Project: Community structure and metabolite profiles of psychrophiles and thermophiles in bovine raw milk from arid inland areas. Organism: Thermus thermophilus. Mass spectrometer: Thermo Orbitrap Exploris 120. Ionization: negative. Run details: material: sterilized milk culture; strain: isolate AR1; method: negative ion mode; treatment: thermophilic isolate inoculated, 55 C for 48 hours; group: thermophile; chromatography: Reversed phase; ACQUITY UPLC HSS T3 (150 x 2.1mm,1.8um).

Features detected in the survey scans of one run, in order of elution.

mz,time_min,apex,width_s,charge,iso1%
451.3116,7.37,1.4e5,3,-,-
696.4695,7.37,1.4e5,4,-,-
622.1919,7.37,1.1e5,3,-,-
828.5744,7.37,9.8e4,1,-,-
327.1126,7.38,1.2e5,7,-,-
279.2334,7.38,1.7e5,6,-,-
902.2052,7.38,1.5e5,8,-,-
677.1984,7.38,1.2e5,4,-,-
834.6143,7.38,1.1e5,1,-,-
532.1204,7.39,1.5e5,17,-,-
822.3707,7.39,1.6e5,28,-,-
579.1440,7.39,1.2e5,6,-,-
727.5293,7.39,1.1e5,2,-,-
643.3762,7.39,1.1e5,3,-,-
914.7889,7.39,1.1e5,2,-,-
701.3448,7.39,1.1e5,1,-,-
898.7565,7.39,1.1e5,4,-,-
137.9868,7.39,9.0e4,3,-,-
732.4900,7.40,1.3e5,7,-,-
719.3551,7.40,1.1e5,3,-,-
930.7765,7.40,1.4e5,4,-,-
938.5320,7.40,1.3e5,11,-,-
943.5691,7.40,1.3e5,6,-,-
327.2911,7.40,1.3e5,1,-,-
802.5692,7.40,1.2e5,2,-,-
902.5238,7.40,1.2e5,4,-,-
696.6164,7.40,1.1e5,2,-,-
745.6387,7.40,1.1e5,2,-,-
614.3939,7.40,1.0e5,2,-,-
904.7543,7.40,1.0e5,2,-,-
119.9331,7.40,9.5e4,3,-,-
450.3657,7.41,1.5e5,7,-,-
982.2053,7.41,1.5e5,5,-,-
851.2519,7.41,8.7e4,3,-,-
966.2174,7.41,1.1e5,3,-,-
777.3639,7.41,1.1e5,2,-,-
341.3063,7.42,1.7e5,3,-,-
660.4938,7.42,1.3e5,2,-,-
694.1236,7.42,1.1e5,3,-,-
945.7634,7.43,1.3e5,9,-,-
